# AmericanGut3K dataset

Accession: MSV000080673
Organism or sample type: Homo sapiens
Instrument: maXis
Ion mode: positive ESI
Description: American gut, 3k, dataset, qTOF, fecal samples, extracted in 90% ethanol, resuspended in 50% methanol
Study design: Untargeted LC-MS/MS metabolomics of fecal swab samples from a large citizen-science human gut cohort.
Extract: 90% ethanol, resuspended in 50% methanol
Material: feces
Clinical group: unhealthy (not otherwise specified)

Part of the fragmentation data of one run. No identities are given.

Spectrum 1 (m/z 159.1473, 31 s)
# Very strong (> 50 %)
159.1474
# Strong (20–50 %)
86.0940, 142.1204
# Medium (5–20 %)
125.0007
# Weak (≤ 5 %)
87.0992, 116.9735, 128.9466, 130.0169, 147.0332, 153.9512

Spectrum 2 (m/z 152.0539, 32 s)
# Very strong (> 50 %)
89.0569, 152.0547
# Strong (20–50 %)
110.0361
# Medium (5–20 %)
90.0604, 95.0795, 107.0667, 127.9987, 135.0504, 142.0375, 146.0301

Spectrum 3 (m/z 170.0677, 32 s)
# Very strong (> 50 %)
170.0695
# Strong (20–50 %)
104.0278, 148.0567
# Medium (5–20 %)
147.0502, 147.0676, 151.0831, 152.0975, 153.0996, 163.0288

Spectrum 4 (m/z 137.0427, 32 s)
# Very strong (> 50 %)
113.0348, 137.0426
# Strong (20–50 %)
104.0300
# Medium (5–20 %)
112.0277, 112.9737, 114.0200, 119.0337, 121.0619, 122.0380, 130.9963

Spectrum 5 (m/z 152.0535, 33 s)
# Very strong (> 50 %)
89.0561
# Strong (20–50 %)
152.0555
# Medium (5–20 %)
90.0617, 107.0699, 108.0691, 120.9842, 126.9931, 133.0834, 135.0305, 137.0804

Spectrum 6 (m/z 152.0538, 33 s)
# Very strong (> 50 %)
89.0583
# Strong (20–50 %)
90.0620, 152.0547
# Medium (5–20 %)
104.0289, 113.0333, 133.0987, 134.9373, 135.0189, 141.0106, 149.0576

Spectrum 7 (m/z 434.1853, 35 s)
# Very strong (> 50 %)
434.1865
# Medium (5–20 %)
75.0901, 103.0947, 156.9536, 186.9476, 201.0676, 280.0664, 330.0536, 341.4141, 408.8076

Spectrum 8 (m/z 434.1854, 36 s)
# Very strong (> 50 %)
434.1884
# Medium (5–20 %)
146.0237, 159.0568, 169.0977, 256.9419, 289.1657, 320.0849, 321.1396, 335.9580, 385.2425

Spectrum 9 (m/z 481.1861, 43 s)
# Very strong (> 50 %)
481.1877
# Medium (5–20 %)
120.0784, 140.0625, 141.0693, 166.0813, 282.1014, 298.1256, 361.1497, 399.0302, 452.0903

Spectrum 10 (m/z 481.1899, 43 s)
# Very strong (> 50 %)
481.1852
# Medium (5–20 %)
120.0790, 154.9394, 161.0232, 182.0817, 205.0611, 207.9840, 235.0421, 329.0296, 397.1413

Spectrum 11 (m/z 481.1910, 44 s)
# Very strong (> 50 %)
481.1902
# Medium (5–20 %)
120.0832, 166.0843, 204.0368, 350.0692, 383.1461, 390.0172, 424.7953, 451.0146, 463.1744

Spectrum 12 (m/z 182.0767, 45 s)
# Very strong (> 50 %)
182.0772
# Medium (5–20 %)
97.9656, 106.0305, 113.9579, 115.9774, 131.9713, 141.9532, 159.9671, 164.9948, 168.0372

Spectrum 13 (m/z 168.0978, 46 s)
# Very strong (> 50 %)
121.0817
# Strong (20–50 %)
120.0784
# Medium (5–20 %)
84.9558, 106.9796, 132.0487, 143.9937, 150.0606
# Weak (≤ 5 %)
102.9668, 125.9882, 149.0684

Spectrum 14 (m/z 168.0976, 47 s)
# Very strong (> 50 %)
84.9580, 121.0807
# Strong (20–50 %)
120.0805, 168.0940
# Medium (5–20 %)
102.9675, 112.9895, 125.9858, 143.9950, 151.0962, 162.0045

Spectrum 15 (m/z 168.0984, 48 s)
# Very strong (> 50 %)
84.9567, 121.0814, 168.0968
# Medium (5–20 %)
104.0545, 118.9996, 120.0786, 122.0825, 126.9708, 143.9922
# Weak (≤ 5 %)
139.9767

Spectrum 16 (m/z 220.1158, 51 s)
# Very strong (> 50 %)
220.1162
# Strong (20–50 %)
90.0528
# Medium (5–20 %)
116.0323, 184.0996, 202.1073, 218.1065
# Weak (≤ 5 %)
91.0543, 98.0217, 124.0716, 170.9910

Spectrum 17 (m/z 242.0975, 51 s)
# Very strong (> 50 %)
242.0976
# Medium (5–20 %)
84.9576, 153.0554, 175.9819, 194.9648, 197.0135, 205.0392, 209.9700, 222.1021, 225.1191

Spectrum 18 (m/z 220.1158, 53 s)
# Very strong (> 50 %)
220.1163
# Strong (20–50 %)
90.0529
# Medium (5–20 %)
85.0625, 116.0331, 124.0720, 184.0977, 202.1029, 218.1102
# Weak (≤ 5 %)
152.9711, 185.0973

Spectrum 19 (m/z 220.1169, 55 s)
# Very strong (> 50 %)
220.1154
# Medium (5–20 %)
90.0535, 202.1072, 203.1122
# Weak (≤ 5 %)
103.0722, 124.0738, 149.1362, 184.0949, 186.1064, 218.1072

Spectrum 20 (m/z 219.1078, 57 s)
# Very strong (> 50 %)
217.1010
# Strong (20–50 %)
90.0517, 202.1023
# Medium (5–20 %)
98.0225, 116.0299, 124.0787, 142.0842, 184.0931, 186.9966, 219.1109

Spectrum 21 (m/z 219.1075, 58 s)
# Very strong (> 50 %)
217.1034
# Strong (20–50 %)
219.1094
# Medium (5–20 %)
90.0515, 105.0326, 144.9987, 185.0935, 202.1141, 204.8266, 211.1687, 217.0600

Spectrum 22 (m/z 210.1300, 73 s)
# Very strong (> 50 %)
84.9586, 137.0932
# Strong (20–50 %)
168.9142, 181.0400, 186.9982

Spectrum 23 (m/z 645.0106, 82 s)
# Very strong (> 50 %)
394.9621, 569.9503, 590.4711, 599.6496
# Strong (20–50 %)
263.0193, 389.3710, 584.7581, 592.4706, 598.0262, 624.1393

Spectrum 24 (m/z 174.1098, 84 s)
# Very strong (> 50 %)
100.0727
# Medium (5–20 %)
101.0785, 118.0844, 142.9647, 149.9398, 150.0121, 156.1037, 174.1088
# Weak (≤ 5 %)
122.0057

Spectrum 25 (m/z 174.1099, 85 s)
# Very strong (> 50 %)
100.0734
# Medium (5–20 %)
174.1122
# Weak (≤ 5 %)
88.0139, 150.0122

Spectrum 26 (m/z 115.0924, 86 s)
# Very strong (> 50 %)
115.0923
# Strong (20–50 %)
74.9323
# Medium (5–20 %)
110.9525

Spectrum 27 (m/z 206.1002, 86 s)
# Very strong (> 50 %)
146.0588, 188.0676
# Strong (20–50 %)
144.0772, 170.0575
# Medium (5–20 %)
115.0544, 118.0639, 132.0764, 147.0611, 159.0865, 189.0726

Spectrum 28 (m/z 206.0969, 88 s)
# Very strong (> 50 %)
188.0695
# Strong (20–50 %)
146.0586
# Medium (5–20 %)
117.0584, 130.0663, 132.0793, 143.0707, 144.0795, 170.0594, 189.0686
# Weak (≤ 5 %)
127.0572

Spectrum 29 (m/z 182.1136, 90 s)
# Very strong (> 50 %)
159.9659, 182.1134
# Strong (20–50 %)
113.9620
# Medium (5–20 %)
115.9790, 131.9722, 132.9637, 141.9562, 147.0397, 160.9721, 175.9791

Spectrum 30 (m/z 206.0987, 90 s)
# Very strong (> 50 %)
188.0692
# Strong (20–50 %)
146.0575
# Medium (5–20 %)
118.0595, 132.0802, 144.0793, 159.0900, 170.0570
# Weak (≤ 5 %)
130.0597, 189.0728, 206.0981

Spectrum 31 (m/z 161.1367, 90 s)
# Very strong (> 50 %)
104.1045, 113.9613, 117.0772, 138.0462, 142.1203, 143.1210, 161.1384
# Strong (20–50 %)
86.0576, 97.9660, 114.0893

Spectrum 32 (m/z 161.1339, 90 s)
# Very strong (> 50 %)
104.1039
# Strong (20–50 %)
86.0590, 142.1200, 143.1292, 161.1354
# Medium (5–20 %)
98.9706, 115.9806, 131.9683, 132.0859, 141.9586

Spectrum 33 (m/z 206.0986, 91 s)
# Very strong (> 50 %)
188.0671
# Strong (20–50 %)
146.0571
# Medium (5–20 %)
118.0636, 143.0711, 159.0883, 170.0587, 189.0694, 206.0948
# Weak (≤ 5 %)
132.0804

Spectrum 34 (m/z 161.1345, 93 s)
# Very strong (> 50 %)
104.1043, 142.1203
# Strong (20–50 %)
143.1281, 161.1333
# Medium (5–20 %)
86.0578, 88.0801, 100.9277, 101.0018, 105.1110, 113.9634

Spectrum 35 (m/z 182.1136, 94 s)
# Very strong (> 50 %)
182.1135
# Strong (20–50 %)
159.9651
# Medium (5–20 %)
84.9535, 97.9693, 116.9228, 137.0533, 140.9609, 148.9544, 157.9668, 162.9731

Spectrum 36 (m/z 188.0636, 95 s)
# Very strong (> 50 %)
146.0586, 188.0673
# Strong (20–50 %)
118.0627, 144.0758
# Medium (5–20 %)
98.9729, 135.9756, 145.0809, 159.9653, 163.9385, 174.0511

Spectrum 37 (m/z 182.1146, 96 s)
# Very strong (> 50 %)
182.1129
# Strong (20–50 %)
159.9693
# Medium (5–20 %)
95.9730, 114.9633, 141.9618, 153.0167, 156.1475
# Weak (≤ 5 %)
142.0575, 150.0417, 155.1522

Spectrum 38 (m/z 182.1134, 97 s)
# Very strong (> 50 %)
182.1126
# Strong (20–50 %)
159.9671
# Medium (5–20 %)
113.9596, 123.0428, 124.0472, 141.9566, 176.9811, 178.9537
# Weak (≤ 5 %)
131.9719, 164.9585

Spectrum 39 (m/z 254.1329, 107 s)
# Very strong (> 50 %)
239.1473
# Strong (20–50 %)
89.0579, 103.0372, 133.0842
# Medium (5–20 %)
131.0682, 147.0635, 177.1070, 207.1197, 235.1153
# Weak (≤ 5 %)
87.0436

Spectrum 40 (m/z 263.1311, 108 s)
# Very strong (> 50 %)
261.1278
# Strong (20–50 %)
263.1341

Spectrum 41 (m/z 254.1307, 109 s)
# Very strong (> 50 %)
89.0585, 133.0840, 239.1468
# Strong (20–50 %)
103.0355, 207.1199
# Medium (5–20 %)
121.0828, 131.0679, 151.0940, 177.1138
# Weak (≤ 5 %)
120.0750

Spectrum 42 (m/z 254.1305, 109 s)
# Very strong (> 50 %)
89.0577, 239.1463
# Strong (20–50 %)
103.0367, 133.0840, 207.1199
# Medium (5–20 %)
121.0847, 131.0673, 177.1173, 195.1180, 235.1133

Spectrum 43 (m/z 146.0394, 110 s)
# Very strong (> 50 %)
146.0383
# Strong (20–50 %)
105.0335
# Medium (5–20 %)
74.9730, 84.9577, 104.0273, 119.9496, 122.0196, 123.0209, 133.0755, 143.9986

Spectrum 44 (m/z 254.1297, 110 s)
# Very strong (> 50 %)
239.1489
# Strong (20–50 %)
89.0577, 103.0380, 133.0834
# Medium (5–20 %)
121.0834, 147.0641, 177.1074, 207.1207
# Weak (≤ 5 %)
87.0412, 134.0860

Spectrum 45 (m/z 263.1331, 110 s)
# Very strong (> 50 %)
261.1289
# Strong (20–50 %)
263.1337

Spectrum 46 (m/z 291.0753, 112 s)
# Very strong (> 50 %)
289.0878, 291.0768
# Strong (20–50 %)
177.0392
# Medium (5–20 %)
205.0154, 207.0620, 220.0376, 245.0963, 269.1061, 275.1104, 277.9154

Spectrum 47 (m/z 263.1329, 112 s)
# Very strong (> 50 %)
261.1284
# Strong (20–50 %)
263.1354

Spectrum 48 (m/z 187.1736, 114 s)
# Very strong (> 50 %)
181.9526
# Strong (20–50 %)
114.9715, 115.0221, 128.9497, 141.9579, 159.9940, 163.9966
# Medium (5–20 %)
113.9650, 146.9497, 177.0173

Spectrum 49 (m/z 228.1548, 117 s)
# Very strong (> 50 %)
86.0948, 116.0695
# Strong (20–50 %)
128.0642, 142.9660
# Medium (5–20 %)
118.0805, 136.9909, 149.0110, 187.9570, 194.0872, 225.0170

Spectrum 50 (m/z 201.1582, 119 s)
# Very strong (> 50 %)
145.1330, 201.1563
# Medium (5–20 %)
86.0929, 159.1472, 160.0619, 160.1601, 169.0101, 172.9484, 176.9712, 181.9214

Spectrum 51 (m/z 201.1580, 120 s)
# Very strong (> 50 %)
201.1593
# Strong (20–50 %)
86.0941, 145.1319
# Medium (5–20 %)
128.1109, 142.1222, 145.0083, 159.1505, 174.9821
# Weak (≤ 5 %)
146.1349, 182.0626

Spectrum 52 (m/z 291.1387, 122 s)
# Very strong (> 50 %)
291.1398
# Strong (20–50 %)
259.1082
# Medium (5–20 %)
125.9515, 143.0222, 227.2046, 249.1917, 263.8724, 267.0487
# Weak (≤ 5 %)
248.1183

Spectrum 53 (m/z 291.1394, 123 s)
# Very strong (> 50 %)
291.1395
# Strong (20–50 %)
259.1096
# Medium (5–20 %)
128.9761, 132.9213, 156.0752, 221.0651, 231.9431, 256.9366, 270.0793, 275.0008

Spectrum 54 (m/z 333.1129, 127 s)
# Very strong (> 50 %)
333.1148
# Medium (5–20 %)
89.0561, 150.0624, 225.0003, 231.0778, 283.9933, 286.0190, 296.9062, 320.9700
# Weak (≤ 5 %)
201.1861

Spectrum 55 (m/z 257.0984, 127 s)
# Very strong (> 50 %)
257.0983
# Medium (5–20 %)
159.1469, 166.9458, 185.1201, 197.1257, 211.0304, 224.9299, 238.0196, 239.1501, 241.1534

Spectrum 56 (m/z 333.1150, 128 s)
# Very strong (> 50 %)
333.1122
# Medium (5–20 %)
151.1116, 176.0511, 215.9216, 250.9509, 252.0795, 255.9850, 294.9161, 313.1102, 323.9274

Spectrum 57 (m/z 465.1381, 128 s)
# Very strong (> 50 %)
465.1352
# Medium (5–20 %)
277.1012, 401.0760
# Weak (≤ 5 %)
151.0312, 304.9510, 318.9487, 355.0543, 408.9503, 420.9276, 462.2180

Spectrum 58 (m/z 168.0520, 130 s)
# Very strong (> 50 %)
168.0530
# Strong (20–50 %)
84.9562, 139.0495
# Medium (5–20 %)
91.0502, 125.9827, 126.0426, 146.0656, 151.0952, 162.0128, 165.0533

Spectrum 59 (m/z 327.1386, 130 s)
# Very strong (> 50 %)
283.1734
# Medium (5–20 %)
89.0558, 143.0688, 195.0651, 252.0157, 282.0366, 284.1726, 305.0296, 311.1241, 323.0107

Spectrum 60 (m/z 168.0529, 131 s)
# Very strong (> 50 %)
168.0529
# Medium (5–20 %)
126.0411, 139.0484, 148.0560
# Weak (≤ 5 %)
84.9558, 113.0355, 133.0303, 135.0493, 155.0449, 156.0013

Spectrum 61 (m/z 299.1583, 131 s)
# Very strong (> 50 %)
283.1738
# Strong (20–50 %)
89.0578, 133.0841
# Medium (5–20 %)
177.1105, 284.1775
# Weak (≤ 5 %)
103.0366, 239.1457

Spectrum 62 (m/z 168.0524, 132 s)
# Very strong (> 50 %)
168.0517
# Medium (5–20 %)
84.9565, 126.0420, 139.0502, 151.0911, 155.0479
# Weak (≤ 5 %)
102.9681, 123.0371, 135.0499, 146.0411

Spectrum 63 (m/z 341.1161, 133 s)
# Very strong (> 50 %)
341.1174
# Medium (5–20 %)
99.0776, 133.0889, 173.0700, 177.1187, 190.0932, 200.9620, 255.8604, 263.0680, 297.1541

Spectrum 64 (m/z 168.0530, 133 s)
# Very strong (> 50 %)
168.0526
# Medium (5–20 %)
84.9560, 95.0063, 102.9622, 125.9815, 139.0470, 143.9934, 146.0333, 148.0557, 163.0252

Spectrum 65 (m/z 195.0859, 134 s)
# Very strong (> 50 %)
195.0861
# Medium (5–20 %)
83.0578, 93.0316, 93.0655, 121.0857, 135.0402, 142.9780, 143.0309, 150.0481, 178.1125

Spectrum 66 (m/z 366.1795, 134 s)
# Very strong (> 50 %)
347.1652, 348.1680, 366.1787
# Strong (20–50 %)
321.1171
# Medium (5–20 %)
89.0545, 125.0562, 251.0812, 268.9455, 306.9944, 334.3754

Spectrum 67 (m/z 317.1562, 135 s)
# Very strong (> 50 %)
259.1129, 317.1561
# Medium (5–20 %)
87.0409, 149.0574, 150.0598, 154.0594, 237.1095, 261.1303, 265.9004, 303.0591

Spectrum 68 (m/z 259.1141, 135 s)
# Very strong (> 50 %)
259.1128
# Medium (5–20 %)
131.1071, 180.0808, 183.0967, 217.1495, 230.0742, 240.9061, 241.1233, 252.9672, 254.9932

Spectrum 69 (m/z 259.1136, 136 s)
# Very strong (> 50 %)
259.1133
# Medium (5–20 %)
85.0632, 86.0651, 86.0936, 93.0612, 144.0539, 189.0425, 231.9224, 235.0879, 242.1428

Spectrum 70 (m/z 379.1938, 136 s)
# Very strong (> 50 %)
379.1942
# Strong (20–50 %)
377.1430
# Medium (5–20 %)
138.1608, 159.9751, 172.9417, 301.1896, 327.0065, 354.9140, 361.1497, 377.2003

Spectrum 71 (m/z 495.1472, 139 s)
# Very strong (> 50 %)
495.1507
# Medium (5–20 %)
90.9766, 142.9361, 157.0657, 210.8795, 244.0759, 253.1161, 375.1936, 429.2571, 493.1648

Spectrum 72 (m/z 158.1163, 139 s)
# Very strong (> 50 %)
158.1156
# Medium (5–20 %)
78.9933, 88.9818, 97.0666, 106.9892, 115.9413, 125.0009, 148.0522
# Weak (≤ 5 %)
116.9713, 128.0590

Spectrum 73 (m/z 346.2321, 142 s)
# Very strong (> 50 %)
327.2003
# Strong (20–50 %)
89.0575, 133.0839, 328.2041
# Medium (5–20 %)
177.1110, 344.2255
# Weak (≤ 5 %)
134.0872, 221.1367, 283.1751, 329.2048

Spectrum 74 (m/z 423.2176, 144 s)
# Very strong (> 50 %)
423.2203
# Strong (20–50 %)
405.1693
# Medium (5–20 %)
109.9619, 194.0902, 261.9861, 268.7562, 331.2115, 331.6621, 381.1663, 407.2777

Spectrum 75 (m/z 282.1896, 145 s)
# Very strong (> 50 %)
282.1937
# Strong (20–50 %)
89.0583, 133.0829, 177.1106, 265.1684
# Medium (5–20 %)
138.1268, 161.0219, 194.0906, 205.0835, 279.9850

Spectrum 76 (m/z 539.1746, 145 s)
# Very strong (> 50 %)
539.1696
# Medium (5–20 %)
89.0563, 239.0906, 260.0279, 335.1587, 375.1365, 419.0504, 419.2230, 531.0881, 537.1595

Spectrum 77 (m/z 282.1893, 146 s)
# Very strong (> 50 %)
265.1638, 282.1927
# Strong (20–50 %)
89.0564, 133.0844, 177.1085
# Medium (5–20 %)
134.0856, 175.0987, 221.1355, 240.0131, 266.1671

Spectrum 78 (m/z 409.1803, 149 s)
# Very strong (> 50 %)
407.1884, 409.1820
# Weak (≤ 5 %)
275.1088, 407.1430

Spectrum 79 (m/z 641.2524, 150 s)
# Very strong (> 50 %)
371.2262
# Medium (5–20 %)
89.0575, 133.0845, 156.0093, 177.1085, 271.0304, 372.2302

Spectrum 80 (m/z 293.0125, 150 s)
# Very strong (> 50 %)
293.0106
# Medium (5–20 %)
102.0512, 116.0702, 121.0632, 160.0273, 205.0879, 245.0634, 271.0299, 274.0953, 274.1886

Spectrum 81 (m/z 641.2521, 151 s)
# Very strong (> 50 %)
371.2263
# Strong (20–50 %)
133.0841
# Medium (5–20 %)
89.0578, 156.0089, 177.1117, 271.0306, 372.2319

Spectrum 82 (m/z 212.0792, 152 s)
# Very strong (> 50 %)
212.0785
# Strong (20–50 %)
127.0879, 139.0491, 161.0641, 174.0672, 183.0749
# Medium (5–20 %)
93.0684, 131.1005, 146.0409, 189.0431

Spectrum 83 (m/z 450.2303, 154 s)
# Very strong (> 50 %)
450.2255
# Strong (20–50 %)
187.1010, 193.0946, 259.0810, 306.0654, 306.1590, 412.2531, 429.2405, 435.2230, 441.9297

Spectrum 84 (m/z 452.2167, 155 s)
# Very strong (> 50 %)
452.2177
# Medium (5–20 %)
196.0542, 269.1174, 302.1085, 342.9723, 379.0214, 407.1800, 420.9353, 435.2483, 436.1593

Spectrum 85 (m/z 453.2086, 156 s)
# Very strong (> 50 %)
451.2128, 453.2073
# Weak (≤ 5 %)
249.0469, 251.0746, 363.1637

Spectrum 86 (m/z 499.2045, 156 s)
# Very strong (> 50 %)
453.2008, 497.2551
# Strong (20–50 %)
454.2059
# Medium (5–20 %)
207.0531, 233.0653, 251.0777, 277.0918, 409.1720, 455.1966, 479.2445

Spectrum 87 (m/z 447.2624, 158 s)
# Very strong (> 50 %)
429.2318
# Strong (20–50 %)
89.0575, 103.0368, 133.0839, 430.2356
# Medium (5–20 %)
147.0632, 177.1094, 235.1159, 393.2073, 447.2636

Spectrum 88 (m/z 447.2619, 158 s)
# Very strong (> 50 %)
429.2318
# Strong (20–50 %)
103.0364, 133.0835, 430.2338
# Medium (5–20 %)
89.0576, 147.0644, 177.1088, 235.1161, 393.2093, 447.2632

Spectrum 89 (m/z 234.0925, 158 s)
# Very strong (> 50 %)
234.0929
# Medium (5–20 %)
139.0491, 146.0413, 161.0660, 163.0242, 177.0479, 183.0771, 195.0500, 201.9334, 205.0882

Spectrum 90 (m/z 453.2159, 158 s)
# Very strong (> 50 %)
451.2145
# Medium (5–20 %)
393.2088, 453.2131

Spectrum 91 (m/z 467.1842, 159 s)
# Very strong (> 50 %)
465.1931, 467.1837
# Medium (5–20 %)
291.1076, 349.1871, 407.1878
# Weak (≤ 5 %)
189.0400, 207.0542, 251.0813, 350.1286, 465.0851

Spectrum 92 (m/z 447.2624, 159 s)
# Very strong (> 50 %)
429.2325
# Strong (20–50 %)
103.0367, 133.0838, 430.2364
# Medium (5–20 %)
89.0575, 177.1091, 191.0898, 235.1166, 393.2097, 447.2614

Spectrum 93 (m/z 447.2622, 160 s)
# Very strong (> 50 %)
429.2322
# Strong (20–50 %)
103.0375, 133.0839, 430.2359
# Medium (5–20 %)
87.0427, 89.0558, 147.0631, 177.1095, 393.2089, 447.2601

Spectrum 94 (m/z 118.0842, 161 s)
# Very strong (> 50 %)
118.0830
# Strong (20–50 %)
117.0659
# Medium (5–20 %)
116.9645, 117.9201

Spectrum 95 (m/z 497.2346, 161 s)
# Very strong (> 50 %)
495.2399, 497.2342
# Weak (≤ 5 %)
366.1513, 393.2179, 407.1723

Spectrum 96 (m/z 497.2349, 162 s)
# Very strong (> 50 %)
495.2409, 497.2365

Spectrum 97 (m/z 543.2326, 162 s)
# Very strong (> 50 %)
497.2267
# Strong (20–50 %)
251.0794, 498.2262, 541.2828
# Medium (5–20 %)
189.0435, 233.0667, 277.0944, 453.1969, 481.2642, 497.1618

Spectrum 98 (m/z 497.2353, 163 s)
# Very strong (> 50 %)
495.2401
# Strong (20–50 %)
497.2366
# Medium (5–20 %)
437.2352

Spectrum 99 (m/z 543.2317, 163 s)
# Very strong (> 50 %)
497.2264
# Strong (20–50 %)
498.2290, 541.2814
# Medium (5–20 %)
189.0413, 207.0539, 251.0796, 277.0930, 453.2033, 523.2710, 543.2316

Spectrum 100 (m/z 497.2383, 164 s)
# Very strong (> 50 %)
495.2408
# Medium (5–20 %)
437.2343, 497.2383

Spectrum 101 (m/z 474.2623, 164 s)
# Very strong (> 50 %)
459.2798
# Strong (20–50 %)
89.0577, 133.0837
# Medium (5–20 %)
103.0364, 177.1101, 221.1368, 460.2827
# Weak (≤ 5 %)
265.1621

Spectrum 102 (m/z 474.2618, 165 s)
# Very strong (> 50 %)
459.2787
# Strong (20–50 %)
89.0577, 133.0836, 177.1103
# Medium (5–20 %)
103.0367, 221.1355, 460.2841
# Weak (≤ 5 %)
87.0421, 175.0932, 191.0891

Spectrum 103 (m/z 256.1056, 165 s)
# Very strong (> 50 %)
256.1053
# Strong (20–50 %)
161.0609, 183.0748, 205.0936
# Medium (5–20 %)
145.0171, 163.0276, 197.0850, 203.0767, 207.0549, 218.0966

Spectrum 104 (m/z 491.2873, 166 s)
# Very strong (> 50 %)
473.2602
# Strong (20–50 %)
89.0572, 103.0366, 133.0842, 474.2618
# Medium (5–20 %)
87.0421, 177.1092, 235.1156, 437.2369, 491.2872

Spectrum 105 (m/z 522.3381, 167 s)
# Very strong (> 50 %)
503.3058, 520.3323
# Strong (20–50 %)
89.0576, 133.0839, 177.1101, 504.3089
# Medium (5–20 %)
221.1360, 505.3107, 522.3389
# Weak (≤ 5 %)
265.1638

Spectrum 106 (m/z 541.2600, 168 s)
# Very strong (> 50 %)
539.2693, 541.2609

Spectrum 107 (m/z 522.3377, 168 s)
# Very strong (> 50 %)
503.3058, 520.3322
# Strong (20–50 %)
89.0575, 133.0837, 177.1100, 504.3084
# Medium (5–20 %)
221.1357
# Weak (≤ 5 %)
309.1893, 505.3103, 522.3369

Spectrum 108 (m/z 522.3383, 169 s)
# Very strong (> 50 %)
503.3052, 520.3322
# Strong (20–50 %)
89.0577, 133.0837, 177.1099, 504.3085
# Medium (5–20 %)
221.1364
# Weak (≤ 5 %)
265.1638, 505.3124, 522.3384

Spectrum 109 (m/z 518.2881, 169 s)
# Very strong (> 50 %)
503.3059
# Strong (20–50 %)
89.0575, 133.0837
# Medium (5–20 %)
177.1103, 221.1367, 504.3080
# Weak (≤ 5 %)
103.0366, 265.1645, 459.2750

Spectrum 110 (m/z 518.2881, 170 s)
# Very strong (> 50 %)
503.3052
# Strong (20–50 %)
89.0572, 133.0837, 177.1099
# Medium (5–20 %)
87.0410, 103.0370, 221.1373, 504.3099
# Weak (≤ 5 %)
175.0943, 265.1619

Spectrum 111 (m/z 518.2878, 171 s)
# Very strong (> 50 %)
503.3050
# Strong (20–50 %)
89.0578, 133.0832, 177.1093
# Medium (5–20 %)
103.0360, 221.1373, 504.3098
# Weak (≤ 5 %)
87.0412, 147.0637, 353.2125

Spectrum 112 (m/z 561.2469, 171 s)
# Very strong (> 50 %)
561.2501
# Medium (5–20 %)
89.0573, 133.0808, 177.1129, 196.7672, 234.1289, 317.2827, 360.1155, 547.3330
# Weak (≤ 5 %)
327.1865

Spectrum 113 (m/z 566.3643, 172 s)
# Very strong (> 50 %)
547.3313, 564.3589
# Strong (20–50 %)
89.0574, 133.0837
# Medium (5–20 %)
177.1105, 221.1353, 548.3353, 566.3652
# Weak (≤ 5 %)
265.1607, 549.3381

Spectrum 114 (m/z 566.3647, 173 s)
# Very strong (> 50 %)
547.3323, 564.3586
# Strong (20–50 %)
89.0575, 133.0837
# Medium (5–20 %)
177.1102, 548.3353, 566.3644
# Weak (≤ 5 %)
221.1365, 549.3380

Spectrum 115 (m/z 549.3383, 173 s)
# Very strong (> 50 %)
89.0574, 133.0836, 177.1101, 547.3319
# Medium (5–20 %)
87.0417, 221.1358, 265.1624, 309.1891, 503.3059, 549.3367

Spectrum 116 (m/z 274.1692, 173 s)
# Very strong (> 50 %)
89.0563, 133.0846
# Strong (20–50 %)
102.0644, 146.0885, 177.1096
# Medium (5–20 %)
80.0514, 156.1036, 177.0778, 232.0900, 245.9132

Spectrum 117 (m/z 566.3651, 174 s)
# Very strong (> 50 %)
547.3325, 564.3588
# Strong (20–50 %)
89.0575, 133.0838
# Medium (5–20 %)
177.1102, 548.3364, 566.3645
# Weak (≤ 5 %)
221.1360, 549.3380

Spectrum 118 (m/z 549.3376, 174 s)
# Very strong (> 50 %)
89.0573, 133.0836, 177.1102, 547.3323
# Medium (5–20 %)
87.0416, 134.0874, 175.0941, 221.1368, 265.1613, 309.1880
